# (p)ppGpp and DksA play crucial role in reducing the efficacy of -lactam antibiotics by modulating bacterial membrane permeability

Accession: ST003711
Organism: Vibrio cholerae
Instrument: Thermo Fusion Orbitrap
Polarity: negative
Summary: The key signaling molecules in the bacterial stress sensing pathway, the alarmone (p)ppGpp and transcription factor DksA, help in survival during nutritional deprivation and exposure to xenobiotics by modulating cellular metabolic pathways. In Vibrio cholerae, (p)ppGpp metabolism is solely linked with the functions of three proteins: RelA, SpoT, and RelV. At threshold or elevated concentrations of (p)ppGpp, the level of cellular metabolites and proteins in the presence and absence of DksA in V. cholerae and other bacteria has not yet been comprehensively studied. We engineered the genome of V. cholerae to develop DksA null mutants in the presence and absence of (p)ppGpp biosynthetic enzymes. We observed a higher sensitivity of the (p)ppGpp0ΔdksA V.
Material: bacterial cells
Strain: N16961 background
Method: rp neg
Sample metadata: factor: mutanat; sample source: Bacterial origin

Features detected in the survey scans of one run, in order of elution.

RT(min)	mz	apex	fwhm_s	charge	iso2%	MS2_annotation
8.97	278.9873	4.8e4	20	-	-
8.97	281.0028	4.7e4	18	-	-
8.97	329.0039	4.2e4	32	-	-
8.97	386.9900	4.1e4	48	-	-
8.97	419.0325	3.9e4	43	-	-
9.00	391.0011	1.6e5	43	1	-
9.00	253.1083	6.6e4	7	-	-
9.03	251.0926	2.0e5	7	-	-
9.03	344.9792	9.4e4	14	-	-
9.06	256.9856	1.5e5	7	-	-
9.06	259.0012	9.3e4	12	-	-
9.06	280.9828	5.9e4	9	-	-
9.06	361.0102	5.6e4	32	-	-
9.06	343.0040	4.9e4	9	-	-
9.06	385.0105	4.5e4	59	-	-
9.06	300.9919	4.3e4	46	-	-
9.09	423.0074	1.2e5	43	-	-
9.09	262.9923	8.2e4	9	-	-
9.09	320.9980	5.8e4	52	-	-
9.09	333.9383	5.7e4	162	-	-
9.09	356.9994	4.3e4	41	-	-
9.09	332.9981	4.1e4	62	-	-
9.12	376.9855	1.2e5	28	-	-
9.12	306.9193	5.5e4	135	-	-
9.12	353.0042	4.9e4	66	-	-
9.12	465.0179	3.9e4	52	-	-
9.15	282.9824	1.3e5	11	-	-
9.15	440.9980	1.0e5	39	1	-
9.15	408.9917	1.0e5	43	-	-
9.15	328.9880	6.7e4	11	-	-
9.15	437.0230	6.4e4	48	-	-
9.15	379.0007	6.1e4	36	-	-
9.15	346.9945	5.1e4	25	-	-
9.15	452.9230	5.1e4	132	-	-
9.15	403.0011	4.8e4	53	-	-
9.15	451.0023	4.1e4	55	-	-
9.18	316.9480	1.4e5	151	-	-
9.18	455.0136	9.0e4	45	-	-
9.18	338.9886	6.0e4	41	-	-
9.18	305.0030	5.9e4	46	-	-
9.18	350.9886	4.5e4	59	-	-
9.18	325.0091	4.4e4	32	-	-
9.18	374.9898	4.3e4	37	-	-
9.18	302.9874	4.2e4	50	-	-
9.18	294.9824	4.0e4	12	-	-
9.21	314.9886	2.4e5	9	-	-
9.21	274.9762	1.3e5	9	-	-
9.21	469.0292	6.5e4	46	-	-
9.21	360.9945	6.2e4	9	-	-
9.21	483.0085	4.5e4	57	-	-
9.24	193.0870	7.1e5	7	-	-	C11H13O3-
9.24	500.9991	4.4e4	54	-	-
9.24	382.9948	4.1e4	57	-	-
9.27	253.1447	4.3e5	7	-	-
9.27	251.0926	2.2e5	7	-	-
9.27	207.1027	2.1e5	7	-	-
9.27	318.9824	4.4e4	39	-	-
9.29	458.9886	6.2e4	37	-	-
9.29	370.9948	5.4e4	53	-	-
9.29	435.0073	4.4e4	57	-	-
9.32	473.0041	9.3e4	45	-	-
9.32	487.0198	8.7e4	43	-	-
9.32	490.9948	6.8e4	48	-	-
9.32	519.0261	6.4e4	41	-	-
9.32	467.0135	4.7e4	55	-	-
9.32	337.0092	4.6e4	36	-	-
9.32	324.9890	4.2e4	30	-	-
9.32	533.0051	4.1e4	54	-	-
9.32	501.0355	4.1e4	46	-	-
9.32	298.9934	4.1e4	14	-	-
9.35	102.9566	1.1e5	305	-	-
9.35	505.0105	9.6e4	45	1	-
9.35	322.9936	8.0e4	39	-	-
9.35	238.9318	6.1e4	153	-	-
9.35	426.9824	4.3e4	39	-	-
9.35	420.9918	3.9e4	50	-	-
9.35	394.9761	3.9e4	14	-	-
9.38	248.9606	2.1e5	160	-	-
9.38	480.3097	1.1e5	20	-	-
9.38	354.9998	7.3e4	32	-	-
9.38	342.9997	6.5e4	27	-	-
9.38	396.9913	4.9e4	30	-	-
9.38	415.0011	4.3e4	50	-	-
9.44	420.2506	7.3e6	7	-	-	C22H34N3O5-
9.50	537.0167	7.4e4	46	-	-
9.50	452.9980	5.3e4	48	-	-
9.50	551.0324	4.7e4	48	-	-
9.50	499.0198	4.0e4	54	-	-
9.53	293.1761	1.8e6	5	1	-
9.53	361.1634	1.9e5	7	-	-
9.53	309.1708	1.1e5	5	-	-
9.56	523.0011	8.2e4	46	-	-
9.56	360.9904	5.9e4	14	-	-
9.56	583.0386	4.6e4	43	-	-
9.56	392.9967	4.5e4	27	-	-
9.56	517.0104	4.4e4	50	-	-
9.59	447.1345	5.1e5	5	-	-
9.59	555.0073	7.1e4	45	-	-
9.59	372.9905	7.0e4	29	-	-
9.59	569.0229	5.9e4	46	-	-
9.59	437.0029	4.7e4	34	-	-
9.59	388.9856	4.1e4	52	-	-
9.62	619.0198	8.3e4	34	-	-
9.62	587.0136	7.7e4	37	-	-
9.62	340.9842	6.7e4	25	-	-
9.62	637.0105	6.6e4	36	-	-
9.62	572.9980	6.0e4	39	-	-
9.62	485.0042	5.1e4	50	-	-
9.62	540.9918	5.0e4	45	-	-
9.62	549.0167	5.0e4	45	-	-
9.62	633.0357	4.8e4	36	-	-
9.62	669.0168	4.8e4	36	-	-
9.62	470.9887	4.1e4	43	-	-
9.62	356.9793	4.0e4	43	-	-
9.62	615.0085	3.9e4	46	-	-
9.65	285.1263	1.8e5	5	-	-
9.65	601.0294	6.7e4	39	-	-
9.65	605.0043	6.7e4	36	-	-
9.65	651.0262	6.0e4	36	-	-
9.65	597.0178	4.1e4	45	-	-
9.65	547.0014	3.9e4	39	-	-
9.68	194.0823	9.5e5	5	-	-	C10H12NO3-
9.68	180.9731	1.0e5	352	-	-
9.68	323.2594	8.1e4	11	-	-	C20H35O3-
9.68	502.9950	4.3e4	46	-	-
9.74	291.1604	1.8e5	5	-	-	C17H23O4-
9.74	581.0229	4.1e4	43	-	-
9.77	567.0073	5.0e4	39	-	-
9.77	599.0136	4.9e4	39	-	-
9.77	535.0013	4.8e4	41	-	-
9.77	390.9812	4.5e4	23	-	-
9.77	584.9979	4.3e4	36	-	-
9.77	655.0012	4.1e4	36	-	-
9.77	617.0042	4.0e4	39	-	-
9.80	226.9661	5.2e4	180	-	-
9.80	454.9937	3.9e4	34	-	-
9.95	112.9854	1.4e6	346	-	-	C2F3O2-
9.95	468.2370	6.9e4	7	-	-
9.98	215.1653	2.1e5	5	-	-	C12H23O3-
10.01	702.5083	5.2e4	34	1	-
10.01	645.4505	4.4e4	37	-	-
10.04	233.1548	4.0e5	7	1	-
10.04	440.2421	7.5e4	7	-	-
10.04	295.1375	6.8e4	16	1	-
10.10	283.1375	1.5e5	9	-	-	C15H23O3S-
10.13	313.2386	9.4e4	7	-	-
10.13	293.1798	6.3e4	11	-	-	C14H29O4S-
10.19	745.5027	9.9e5	52	1	-	PG 34:2, C40H75O10P [M-H]-
10.19	717.5271	6.0e5	50	1	-
10.19	422.2315	2.2e5	11	1	-	LPE 14:1, C19H38NO7P [M-H]-
10.19	241.1810	1.8e5	5	-	-	C14H25O3-
10.19	784.5114	1.3e5	50	1	12
10.19	466.2577	1.0e5	7	-	-
10.19	714.5084	7.5e4	48	1	-	PE 34:2, C39H74NO8P [M-H]-
10.19	813.4904	6.0e4	48	1	-
10.19	852.4990	4.0e4	48	-	-
10.22	704.4876	1.1e5	23	1	12
10.22	632.4299	6.0e4	27	1	-	PE 28:1, C33H64NO8P [M-H]-
10.31	265.1481	1.8e7	7	1	4
10.31	333.1354	4.2e5	7	1	4
10.31	350.1256	9.9e4	7	-	-
10.31	401.1228	7.2e4	7	-	-
10.31	307.1586	5.4e4	9	-	-
10.33	266.1481	5.8e4	9	-	-
10.36	309.1531	1.6e5	18	1	-
10.36	269.2123	4.2e4	9	-	-
10.39	297.1532	1.3e7	12	1	4	C16H25O3S-
10.39	424.2471	1.0e6	7	-	-
10.39	365.1405	3.5e5	11	1	4	C17H26NaO5S-
10.39	250.1450	2.1e5	5	-	-
10.39	492.2345	7.0e4	5	-	-
10.39	433.1279	6.5e4	11	1	-
10.39	299.2591	5.0e4	7	-	-
10.45	276.1607	4.5e5	7	-	-
10.45	511.3043	1.0e5	11	1	-	LPG 18:0, C24H49O9P [M-H]-
10.48	716.5239	1.4e6	50	-	-	PE 34:1, C39H76NO8P [M-H]-
10.48	747.5190	4.9e5	52	1	12	PG 34:1, C40H77O10P [M-H]-
10.48	243.1967	2.2e5	5	-	-
10.48	473.2827	1.6e5	14	1	-
10.48	321.1743	6.5e4	7	1	-
10.48	671.4661	4.9e4	44	1	-
10.51	455.2416	1.9e5	7	1	-	LPG 14:0, C20H41O9P [M-H]-
10.51	678.4719	7.8e4	14	1	10	C35H69NO9P-
10.51	267.1967	7.8e4	11	-	-
10.54	450.2628	5.0e6	7	1	3
10.54	518.2501	2.8e5	7	-	-
10.54	297.2437	7.6e4	7	-	-
10.57	717.4715	7.0e5	23	1	-	PG 32:2, C38H71O10P [M-H]-
10.57	690.4979	9.0e4	34	1	-
10.57	721.5031	7.8e4	48	-	-	PG 32:0, C38H75O10P [M-H]-
10.60	309.1745	1.9e6	9	1	-
10.60	691.4559	1.5e5	44	1	9	PG 30:1, C36H69O10P [M-H]-
10.60	756.4803	8.3e4	37	1	10
10.63	279.1637	5.2e4	9	-	-
10.66	269.2124	2.0e6	5	1	-
10.66	323.1686	1.5e5	18	1	-	C18H27O3S-
10.66	762.4391	6.1e4	9	1	-
10.66	305.1896	6.1e4	5	-	-
10.72	311.1688	2.4e7	12	1	4	C17H27O3S-
10.72	481.2572	1.2e6	9	-	-	LPG 16:1, C22H43O9P [M-H]-
10.72	275.1689	3.2e5	11	1	4	C14H27O3S-
10.72	379.1561	3.0e5	14	1	4	C18H28NaO5S-
10.72	483.2630	4.2e4	7	-	-
10.75	353.2004	7.4e5	7	1	4
10.75	407.2205	6.2e4	16	-	-
10.78	362.2468	1.0e5	5	-	-
10.84	421.2267	2.5e6	9	1	4
10.84	688.4925	1.2e6	39	1	-
10.84	397.2267	3.4e5	9	1	-
10.87	482.2607	3.0e5	9	-	-
10.87	754.4643	8.1e4	17	1	-
10.89	686.4769	2.2e6	16	1	-
10.92	662.4770	2.2e6	17	1	9	PE 30:0, C35H70NO8P [M-H]-
10.92	452.2784	3.3e5	7	1	-	LPE 16:0, C21H44NO7P [M-H]-
10.92	441.2529	1.2e5	9	1	-
10.95	730.4646	9.2e4	19	1	10	C36H70NNaO10P-
10.98	660.4613	8.9e5	17	1	-
10.98	485.2792	5.2e4	9	1	-
10.98	337.1843	4.6e4	24	-	-
11.01	293.1794	3.1e6	9	1	5
11.07	325.1845	1.6e7	17	1	4	C18H29O3S-
11.07	452.2784	4.3e6	7	1	3	LPE 16:0, C21H44NO7P [M-H]-
11.07	478.2939	4.4e5	7	1	-	LPE 18:1, C23H46NO7P [M-H]-
11.07	271.2280	1.4e5	7	-	-
11.07	520.2658	1.3e5	7	-	-
11.07	778.4702	6.8e4	5	-	-
11.15	742.5396	2.8e5	54	1	12
11.15	393.1719	2.2e5	16	1	-	C19H30NaO5S-
11.18	690.5081	9.2e5	23	1	9	PE 32:0, C37H74NO8P [M-H]-
11.21	478.2941	3.9e6	7	1	4
11.21	546.2815	1.7e5	9	-	-
11.24	297.2437	1.8e5	5	-	-
11.27	758.4958	6.3e4	23	-	-
11.30	271.2281	5.0e4	7	-	-
11.33	634.4456	1.3e6	12	1	7	PE 28:0, C33H66NO8P [M-H]-
11.33	728.5238	2.7e5	21	1	11	PE 35:2, C40H76NO8P [M-H]-
11.33	658.4457	2.0e5	11	1	-	PE 30:2, C35H66NO8P [M-H]-
11.33	688.4829	8.1e4	14	-	-
11.33	702.4332	7.8e4	11	1	-
11.36	719.4871	1.9e6	60	1	7	PG 32:1, C38H73O10P [M-H]-
11.36	773.5342	1.4e5	69	1	-	PG 36:2, C42H79O10P [M-H]-
11.36	754.4643	9.3e4	28	1	-
11.36	787.4747	6.6e4	45	1	-
11.36	82.9717	4.4e4	385	-	-
11.36	759.5186	4.0e4	48	-	-
11.39	337.2057	3.2e5	9	1	-
11.39	409.2362	1.2e5	7	-	-	C19H38O7P-
11.39	339.2539	7.9e4	20	1	-
11.45	483.2730	1.5e6	7	1	4	LPG 16:0, C22H45O9P [M-H]-
11.45	551.2606	4.5e4	9	-	-
11.48	339.2001	5.6e6	18	1	4
11.48	351.2906	2.6e5	9	1	-	C22H39O3-
11.48	407.1875	1.1e5	18	1	-
11.48	449.3122	7.6e4	7	-	-
11.51	492.3098	1.5e5	7	-	-
11.57	660.4613	9.7e5	16	1	7
11.57	435.2519	6.2e4	9	-	-
11.57	728.4487	5.8e4	16	1	-
11.60	645.4506	1.1e5	37	1	7	PA 32:1, C35H67O8P [M-H]-
11.60	702.5083	9.7e4	37	1	9	PE 33:1, C38H74NO8P [M-H]-
11.63	115.9205	7.8e5	44	-	-
11.63	116.9283	4.1e5	48	-	-
11.63	381.2318	1.6e5	9	1	-
11.63	132.9233	1.3e5	44	-	-
11.63	353.1427	6.5e4	7	-	-
11.63	117.9285	5.0e4	57	-	-
11.66	130.9440	4.8e5	43	-	-
11.66	100.9334	4.5e5	52	-	-
11.66	116.9207	7.8e4	57	1	-
11.66	131.9442	5.2e4	53	-	-
11.66	101.9336	4.8e4	52	-	-
11.66	99.9256	3.9e4	58	-	-
11.69	509.2886	1.2e6	9	1	4
11.69	80.9747	1.0e5	544	-	-
11.69	110.9756	8.9e4	48	-	-
11.69	176.9980	5.5e4	101	-	-
11.69	194.9886	4.8e4	108	-	-
11.69	130.9924	4.6e4	85	-	-
11.69	209.0043	4.1e4	124	-	-
11.69	130.9835	4.0e4	55	-	-
11.69	577.2761	4.0e4	11	-	-
11.72	158.9784	2.3e5	27	1	14
11.72	375.2754	7.8e4	7	-	-
11.72	226.9949	5.6e4	101	-	-
11.75	782.4960	1.0e5	21	1	-
11.75	226.9661	6.6e4	60	-	-
11.75	425.2581	5.7e4	11	1	-
11.81	714.5083	1.5e6	20	1	-	PE 34:2, C39H74NO8P [M-H]-
11.84	174.9560	1.7e6	14	1	1
11.84	288.9366	6.8e4	23	-	-
11.84	144.9233	6.3e4	65	-	-
11.84	632.4300	4.8e4	16	1	-
11.84	68.9955	4.6e4	176	-	-
11.84	844.4661	4.1e4	14	1	-
11.87	146.9656	5.3e5	7	-	-
11.87	242.9437	3.8e5	39	1	2
11.87	170.8328	3.4e5	5	-	-
11.87	304.9143	2.3e5	21	1	-
11.87	168.8357	2.2e5	5	-	-
11.87	146.9612	9.9e4	30	-	-
11.87	160.8420	6.8e4	18	-	-
11.87	162.8391	6.2e4	18	-	-
11.89	91.0107	1.3e5	11	-	-
11.89	90.9910	5.9e4	7	-	-
11.89	92.0070	5.0e4	11	-	-
11.92	115.9206	4.7e5	18	-	-
11.92	372.9016	1.2e5	21	-	-
11.92	132.9233	8.9e4	18	-	-
11.95	170.8332	5.2e5	12	1	48
11.95	168.8362	3.5e5	12	-	-
11.95	191.9463	1.8e5	37	-	-
11.95	310.9312	1.8e5	43	1	-
11.95	158.9784	1.6e5	51	-	-
11.95	164.9272	1.4e5	30	-	-
11.95	174.8290	1.1e5	16	-	-
11.95	440.8893	9.5e4	25	1	-
11.95	259.9338	8.9e4	37	-	-
11.95	136.8720	7.0e4	18	-	-
11.95	178.8650	6.2e4	20	-	-
11.95	174.8272	5.7e4	16	1	75
11.95	232.9149	5.5e4	28	-	-
11.95	508.8767	5.3e4	28	-	-
11.95	321.9043	4.9e4	21	-	-
11.95	166.9243	4.4e4	30	-	-
11.98	180.8619	7.4e4	20	-	-
11.98	197.8522	6.0e4	12	-	-
11.98	134.8750	5.8e4	20	-	-
11.98	195.8553	4.7e4	14	-	-
11.98	300.9024	4.1e4	32	-	-
12.01	327.9213	4.7e4	39	-	-
12.01	395.9088	4.6e4	35	-	-
12.04	119.9468	1.0e5	57	-	-
12.04	368.8898	4.0e4	32	-	-
12.07	378.9187	1.3e5	39	1	-
12.07	215.9218	4.2e4	32	-	-
12.07	198.9227	4.1e4	36	-	-
12.07	154.9327	4.0e4	36	-	-
12.10	446.9062	5.4e4	46	1	-
12.13	102.9566	9.9e4	131	-	-
12.22	248.9606	1.5e5	66	1	-
12.25	128.9594	4.7e4	57	-	-
12.31	238.9318	4.2e4	53	-	-
12.34	384.9356	4.2e4	55	-	-
12.37	316.9481	9.1e4	55	-	-
12.46	230.9559	4.6e4	57	-	-
12.57	152.9784	4.0e4	61	-	-
12.66	132.8677	6.8e4	46	-	-
12.78	93.0077	4.9e4	28	-	-
12.87	119.9468	6.4e4	27	-	-
13.02	93.0077	4.4e4	14	-	-
13.08	162.8390	4.6e4	7	-	-
13.13	101.0242	4.2e4	41	-	-
13.19	93.0077	5.1e4	16	-	-
13.22	119.9468	5.5e4	13	-	-
13.28	96.9694	4.0e4	11	-	-
13.32	132.8677	6.4e4	23	-	-
13.46	119.9468	5.2e4	16	-	-
13.64	122.0246	5.9e4	18	-	-
